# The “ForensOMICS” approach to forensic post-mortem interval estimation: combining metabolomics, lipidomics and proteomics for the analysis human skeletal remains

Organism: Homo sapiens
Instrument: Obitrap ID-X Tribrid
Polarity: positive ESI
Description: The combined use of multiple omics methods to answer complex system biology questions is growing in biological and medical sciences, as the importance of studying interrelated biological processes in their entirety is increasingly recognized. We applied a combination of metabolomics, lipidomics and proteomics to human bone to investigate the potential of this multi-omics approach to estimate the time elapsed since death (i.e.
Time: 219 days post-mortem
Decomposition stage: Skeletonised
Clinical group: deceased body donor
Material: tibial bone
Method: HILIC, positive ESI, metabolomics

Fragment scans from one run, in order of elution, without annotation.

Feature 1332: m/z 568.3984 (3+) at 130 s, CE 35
{"data": [[146.892,629],[155.711,617],[166.382,633],[173.454,1920],[173.463,10000],[173.468,1669],[175.095,930],[176.523,741],[177.111,6450],[192.492,739],[199.124,1833],[221.137,4690],[243.150,1164],[265.162,1083],[271.176,792],[285.514,1495],[309.190,1098],[313.308,2433],[341.775,900],[353.216,1436],[357.336,1559],[376.995,1036],[384.461,878],[398.772,764],[591.357,894],[635.383,927],[679.408,1163],[784.485,1053],[876.655,1084],[916.193,864],[1091.470,833],[1097.793,948],[1263.523,1000],[1369.424,1005]]}

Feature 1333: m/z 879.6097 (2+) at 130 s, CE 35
{"data": [[157.697,774],[173.462,10000],[177.111,1816],[198.962,826],[220.101,1025],[221.137,920],[282.319,768],[302.891,956],[323.846,851],[330.676,880],[381.051,817],[450.726,871],[499.747,1125],[747.643,1062],[817.393,995],[875.977,1047],[1177.303,1161]]}

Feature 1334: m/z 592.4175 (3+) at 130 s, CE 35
{"data": [[173.378,1009],[173.458,10000],[173.467,3184],[177.111,1420],[186.119,881],[193.023,853],[207.493,797],[218.876,768],[221.137,997],[246.671,928],[252.143,887],[281.430,836],[304.217,846],[316.964,1036],[367.135,1023],[461.860,932]]}

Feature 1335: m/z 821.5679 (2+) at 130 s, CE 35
{"data": [[139.413,1062],[173.455,3362],[173.465,10000],[243.817,1155],[310.006,1262],[324.134,1578],[361.290,1321],[363.694,1368],[435.489,1339],[642.122,1479],[661.896,1400],[1038.463,1538],[1295.533,1693]]}

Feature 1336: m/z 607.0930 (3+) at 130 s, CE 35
{"data": [[147.335,737],[147.343,1514],[147.352,2688],[147.361,2069],[147.371,1453],[147.379,961],[155.099,1593],[167.338,906],[173.463,1990],[177.111,10000],[199.125,2334],[215.929,1041],[221.137,6665],[221.639,2708],[243.150,1809],[265.163,1414],[268.614,1046],[300.190,1059],[307.586,991],[333.777,1558],[341.340,2036],[353.215,1879],[397.243,1284],[446.924,1064],[735.490,1145],[820.748,1407],[1036.759,1256]]}

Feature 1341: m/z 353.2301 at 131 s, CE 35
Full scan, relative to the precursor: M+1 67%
{"data": [[80.102,764],[200.047,676],[268.219,800],[311.668,808],[353.229,10000]]}

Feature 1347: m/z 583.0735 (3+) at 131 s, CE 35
{"data": [[147.354,612],[147.364,617],[147.373,621],[155.098,762],[155.600,649],[173.461,701],[175.096,938],[177.111,10000],[178.115,1537],[199.124,1816],[199.626,880],[221.137,3745],[221.639,2006],[222.141,1178],[229.651,769],[243.150,1609],[243.652,874],[252.166,766],[265.163,1262],[273.677,651],[283.174,987],[309.190,1548],[313.309,1709],[314.312,880],[353.217,1038],[357.336,802],[358.339,922],[371.227,1054],[398.247,655],[635.392,649],[679.405,621],[778.545,626],[779.047,832],[800.560,675],[966.721,648],[1054.765,695]]}

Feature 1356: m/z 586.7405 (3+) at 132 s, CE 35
{"data": [[173.455,6631],[173.466,10000],[177.111,5156],[221.364,3096],[224.571,2976],[260.865,2617],[296.357,2939],[298.493,2732],[399.092,3079],[479.869,2539],[497.894,2712],[510.195,3269],[575.444,2551],[694.203,2888],[724.731,2830],[804.583,2766],[1019.398,3218]]}

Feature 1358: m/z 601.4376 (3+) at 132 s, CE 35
{"data": [[147.171,799],[154.847,894],[155.098,1537],[161.116,930],[173.461,10000],[175.096,1230],[177.111,8569],[199.124,2095],[219.121,928],[221.137,5063],[229.651,1436],[234.009,965],[243.149,1132],[265.164,1537],[273.676,1309],[283.173,1283],[309.190,980],[313.310,2272],[357.337,1179],[472.287,1615],[480.801,1764],[556.251,1038],[592.924,1782],[593.426,3677],[696.436,2283],[740.463,1425],[784.486,1906],[796.496,1041],[916.567,1186],[920.694,1733],[956.847,1028],[964.710,1893],[1008.731,1162],[1201.671,1106]]}

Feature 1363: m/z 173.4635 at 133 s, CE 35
{"data": [[51.553,1647],[61.648,1779],[67.048,1963],[72.511,1697],[73.672,1761],[89.807,1802],[90.186,1620],[120.105,1730],[130.554,1799],[173.464,10000]]}

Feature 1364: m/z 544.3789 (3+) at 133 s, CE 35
{"data": [[150.793,2147],[155.455,2257],[173.459,10000],[177.111,4727],[179.297,3372],[191.738,2524],[305.256,2927],[779.096,3367],[796.952,3262],[817.016,3347],[821.086,2969],[1511.295,3655],[1598.279,3357]]}

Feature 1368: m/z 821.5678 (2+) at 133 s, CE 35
{"data": [[139.656,602],[142.864,529],[144.697,582],[173.463,10000],[177.112,2074],[211.566,696],[213.871,775],[220.743,779],[221.138,1959],[269.402,820],[289.941,718],[306.438,809],[400.401,804],[502.577,820],[574.190,797],[1230.883,986],[1273.884,1052]]}

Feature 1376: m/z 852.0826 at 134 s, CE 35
{"data": [[97.895,2917],[113.875,2925],[115.920,3474],[117.090,4053],[133.085,9790],[147.029,4358],[163.997,3601],[171.963,4070],[177.111,10000],[310.111,4817],[529.607,5195],[653.449,4863],[683.057,6279],[794.138,4780],[828.186,5195]]}

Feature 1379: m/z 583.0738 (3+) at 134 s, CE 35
{"data": [[159.547,493],[160.788,517],[173.460,10000],[177.111,1610],[221.138,957],[275.145,567],[275.584,558],[353.215,927],[430.104,581],[490.300,595],[1034.547,718],[1198.471,829],[1359.640,719],[1579.138,823]]}

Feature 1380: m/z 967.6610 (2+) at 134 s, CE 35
{"data": [[161.116,1357],[173.456,2327],[173.466,2565],[175.095,1575],[177.111,8953],[199.124,897],[219.122,734],[221.137,3414],[243.150,1278],[251.663,837],[265.163,1381],[273.677,720],[297.313,834],[309.189,1587],[341.341,2978],[353.215,1251],[385.367,2266],[959.141,934],[959.647,2405],[960.143,849],[967.658,10000],[1180.720,745],[1256.893,805],[1269.782,817],[1301.924,753],[1345.939,745],[1357.833,863],[1432.979,716],[1444.875,856],[1477.024,1133],[1521.057,883],[1522.060,893],[1566.077,1278],[1609.096,934],[1610.105,914],[1698.162,1190]]}

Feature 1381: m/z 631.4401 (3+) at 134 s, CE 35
{"data": [[173.457,2240],[173.464,3848],[177.111,10000],[199.124,2742],[258.685,2499],[295.204,2206],[297.740,2178],[307.519,2090],[337.474,2179],[416.790,2449],[419.395,2347],[490.908,2263],[631.433,2277],[657.665,2472],[923.639,3191],[1409.746,2837]]}

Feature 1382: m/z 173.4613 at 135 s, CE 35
{"data": [[50.944,1292],[58.375,1290],[61.700,1355],[119.746,1469],[136.362,1906],[173.465,10000]]}

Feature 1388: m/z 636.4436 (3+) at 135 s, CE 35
{"data": [[155.098,1087],[173.455,1339],[173.464,5273],[175.096,1810],[177.111,10000],[177.613,1212],[178.115,1633],[199.124,3545],[199.626,1927],[221.137,6826],[221.639,2067],[222.140,1210],[243.150,1605],[251.664,2001],[265.164,2260],[309.189,1853],[341.340,2908],[342.343,1383],[353.216,1989],[385.367,2494],[386.370,1055],[397.242,1096],[502.812,1063],[542.338,1182],[628.953,1875],[629.455,3564],[637.967,2712],[784.487,1443],[828.512,1488],[829.516,1781],[916.567,1058],[992.745,1079],[993.744,1514],[1036.769,1439],[1037.766,1356],[1125.821,1444]]}

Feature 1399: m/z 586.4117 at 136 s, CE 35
{"data": [[89.059,10000],[101.087,4634],[133.086,8447],[149.832,4460],[195.054,4375],[208.860,4297],[256.737,4685],[350.275,5142],[541.224,4893]]}

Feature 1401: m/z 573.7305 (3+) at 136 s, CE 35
{"data": [[147.340,2974],[147.348,3535],[147.357,6611],[147.366,3909],[147.374,3545],[163.509,2751],[164.431,2515],[172.289,2820],[173.463,5796],[177.111,10000],[195.749,2593],[199.124,3708],[221.137,5127],[227.650,3071],[242.395,2754],[260.609,2886],[285.278,3528],[340.877,3381],[834.911,3921],[978.568,3660],[1144.341,3530]]}

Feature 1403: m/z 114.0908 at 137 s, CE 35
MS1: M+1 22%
{"data": [[55.018,281],[55.054,662],[55.055,136],[58.028,292],[69.069,1020],[70.065,575],[79.054,955],[95.049,152],[96.080,693],[97.064,292],[114.091,10000]]}

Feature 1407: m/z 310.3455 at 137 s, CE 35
{"data": [[60.911,432],[86.093,483],[120.066,609],[310.346,10000]]}

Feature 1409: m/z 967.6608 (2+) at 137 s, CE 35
{"data": [[155.612,844],[157.076,797],[170.422,932],[173.460,10000],[174.167,812],[175.096,985],[177.111,4028],[237.047,834],[241.298,850],[258.612,1116],[366.944,949],[458.292,1090],[585.833,1019],[798.566,1016],[967.658,3325],[1112.966,1141],[1474.524,1170],[1726.938,1221]]}

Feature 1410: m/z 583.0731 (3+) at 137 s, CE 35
{"data": [[150.609,759],[165.623,966],[165.685,928],[173.460,10000],[177.111,2455],[183.205,1064],[187.495,814],[221.138,2140],[299.067,865],[314.536,1016],[357.336,1825],[646.132,1185],[677.296,933]]}

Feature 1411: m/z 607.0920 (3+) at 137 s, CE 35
{"data": [[151.167,1170],[151.296,1429],[173.334,1637],[173.457,10000],[173.467,4551],[177.111,3621],[221.137,2368],[224.005,1367],[225.412,1947],[441.273,1639],[446.541,1758],[520.436,1729],[693.326,2040],[714.881,1748],[1701.078,2129]]}

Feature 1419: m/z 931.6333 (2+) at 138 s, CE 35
{"data": [[161.116,410],[175.095,461],[177.111,3667],[199.124,1072],[221.137,2131],[243.150,615],[251.663,391],[265.163,555],[283.174,539],[309.190,551],[313.309,1542],[327.200,414],[341.776,620],[353.216,861],[357.335,876],[397.242,486],[923.117,2104],[931.630,10000],[1136.697,566],[1180.724,593],[1224.745,398],[1268.775,656],[1272.895,396],[1312.796,617],[1316.920,645],[1356.819,524],[1360.944,510],[1400.844,484],[1404.965,473],[1444.872,381],[1448.994,765],[1493.024,651],[1537.043,627],[1581.067,527],[1625.095,542],[1669.135,482]]}

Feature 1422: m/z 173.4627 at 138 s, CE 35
{"data": [[51.416,1536],[51.458,1534],[62.444,1522],[76.596,1770],[79.477,1439],[95.499,1611],[111.186,1379],[127.121,1661],[173.461,10000]]}

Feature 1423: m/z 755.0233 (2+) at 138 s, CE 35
{"data": [[129.295,582],[133.085,1953],[142.603,515],[149.179,634],[156.947,724],[173.463,10000],[177.112,886],[187.210,816],[221.138,660],[300.545,685],[492.175,739],[603.738,1005],[604.682,688],[755.023,1505],[790.305,736],[798.466,797],[806.219,802],[829.116,762],[1044.111,760],[1301.027,862]]}

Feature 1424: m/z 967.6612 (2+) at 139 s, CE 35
{"data": [[154.314,623],[155.968,611],[165.887,708],[166.084,598],[172.182,682],[173.457,5078],[173.466,3633],[177.111,1707],[177.285,683],[191.230,697],[193.578,780],[207.840,733],[221.137,1356],[283.681,770],[302.656,802],[361.636,825],[365.818,705],[493.163,765],[635.793,909],[642.741,853],[960.652,1812],[961.151,1104],[969.163,7529],[969.661,10000],[970.144,1062],[1260.225,950],[1286.751,854],[1447.896,955]]}

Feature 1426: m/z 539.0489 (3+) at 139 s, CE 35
{"data": [[135.214,2563],[135.979,2211],[147.332,2673],[147.341,2479],[147.350,5796],[147.360,5479],[147.368,4473],[147.378,3274],[147.387,3354],[169.988,2874],[173.460,8208],[177.111,10000],[181.296,2786],[195.929,2927],[197.711,2795],[215.938,2788],[221.137,4138],[550.618,3088],[635.389,4048],[827.579,3438],[956.944,3247],[994.251,3701],[997.562,3398],[1010.759,3440],[1400.712,4023]]}

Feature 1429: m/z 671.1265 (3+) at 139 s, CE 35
{"data": [[173.458,10000],[173.467,3000],[177.111,5479],[190.431,742],[199.124,2194],[210.496,999],[221.137,3396],[230.535,753],[241.489,867],[243.150,1293],[265.163,1216],[285.517,911],[295.690,1154],[297.342,995],[313.310,1285],[344.402,829],[357.337,1368],[357.596,1077],[363.790,1228],[397.242,1077],[403.451,891],[479.604,982],[490.657,817],[551.021,875],[552.525,840],[608.593,970],[635.383,822],[767.460,1082],[901.957,1112],[941.322,936],[1008.741,985]]}

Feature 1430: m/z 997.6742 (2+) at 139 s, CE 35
{"data": [[170.170,917],[173.454,2922],[173.464,10000],[177.111,2247],[197.663,903],[213.129,928],[221.138,1573],[254.741,996],[313.312,1407],[355.068,1072],[492.082,1194],[745.311,1141],[997.684,6719],[1205.408,1168],[1593.137,1193],[1916.425,1758]]}

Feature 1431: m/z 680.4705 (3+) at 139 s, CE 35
{"data": [[160.998,1792],[173.457,5835],[173.466,2798],[177.111,10000],[199.125,3728],[221.137,7354],[223.004,1625],[236.754,1677],[242.415,1912],[251.663,1879],[265.163,1699],[303.564,2041],[309.189,3015],[316.548,2147],[326.386,2036],[341.340,3574],[349.092,2000],[385.368,2935],[397.241,2025],[572.665,1946],[682.000,2457],[784.494,2147],[828.517,2098],[872.536,3000],[1151.544,1987],[1249.321,2096]]}

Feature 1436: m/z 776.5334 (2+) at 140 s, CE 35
{"data": [[133.085,3455],[147.065,638],[173.463,10000],[177.111,1876],[184.440,875],[200.942,820],[341.342,854],[355.070,1514],[449.723,897],[452.966,1063],[468.473,851],[654.448,1005],[663.450,1214],[776.534,5430],[828.733,977],[1160.427,1052]]}

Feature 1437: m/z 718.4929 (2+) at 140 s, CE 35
{"data": [[129.069,854],[133.085,1798],[173.455,2971],[173.464,10000],[204.580,1255],[221.137,1141],[284.097,1310],[300.721,1313],[313.309,1361],[426.299,1282],[438.642,1146],[643.072,1392],[718.493,3547],[1085.553,1338],[1363.809,1398]]}

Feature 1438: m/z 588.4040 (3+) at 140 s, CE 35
{"data": [[147.344,6133],[147.353,7183],[147.362,10000],[147.371,7407],[147.379,6006],[156.101,3298],[156.509,4312],[167.807,4824],[173.458,7319],[173.465,5498],[177.111,6460],[180.670,4214],[184.140,4094],[188.678,4321],[199.124,4478],[337.471,4700],[350.140,4785],[352.808,5020],[591.354,5474],[620.124,5259]]}

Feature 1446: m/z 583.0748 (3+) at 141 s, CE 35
{"data": [[142.155,1420],[144.416,1700],[162.214,1549],[162.623,1658],[173.456,3477],[173.465,7036],[177.111,10000],[214.765,2029],[221.137,5464],[243.150,2568],[268.306,1890],[275.840,1964],[306.456,2084],[310.276,2329],[313.310,2289],[328.677,1981],[351.164,2157],[538.538,3103],[678.586,2076],[701.638,2148],[925.797,2214]]}

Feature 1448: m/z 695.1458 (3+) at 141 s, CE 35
{"data": [[173.457,9033],[173.466,6016],[175.096,2922],[177.111,10000],[177.613,1271],[178.115,1776],[193.866,952],[198.103,1088],[199.125,1335],[199.626,1465],[221.138,4702],[221.639,2062],[243.151,1836],[243.823,978],[251.664,1277],[256.140,1021],[265.164,2386],[270.840,1395],[283.174,1453],[288.755,989],[303.753,1110],[309.191,1165],[341.340,2688],[342.344,1364],[354.219,1383],[378.637,1166],[393.462,1153],[413.155,1238],[480.316,1039],[615.596,1169],[679.410,5347],[726.021,1198],[903.119,1387],[916.553,1279],[972.793,1226],[1346.963,1263]]}

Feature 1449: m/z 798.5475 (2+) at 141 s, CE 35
{"data": [[133.085,1790],[137.707,486],[141.796,457],[143.915,469],[149.513,471],[173.461,10000],[177.112,1006],[207.640,502],[221.137,710],[252.383,567],[271.784,600],[385.368,663],[447.578,644],[523.058,670],[798.549,2435],[1474.474,804]]}

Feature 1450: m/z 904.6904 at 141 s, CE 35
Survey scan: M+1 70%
{"data": [[98.901,5127],[117.878,6821],[129.117,5815],[131.029,6909],[133.085,7573],[138.098,8496],[155.154,8638],[184.231,8340],[198.232,8687],[201.257,8501],[214.041,8335],[237.300,9712],[458.242,8711],[524.210,9214],[583.308,10000]]}
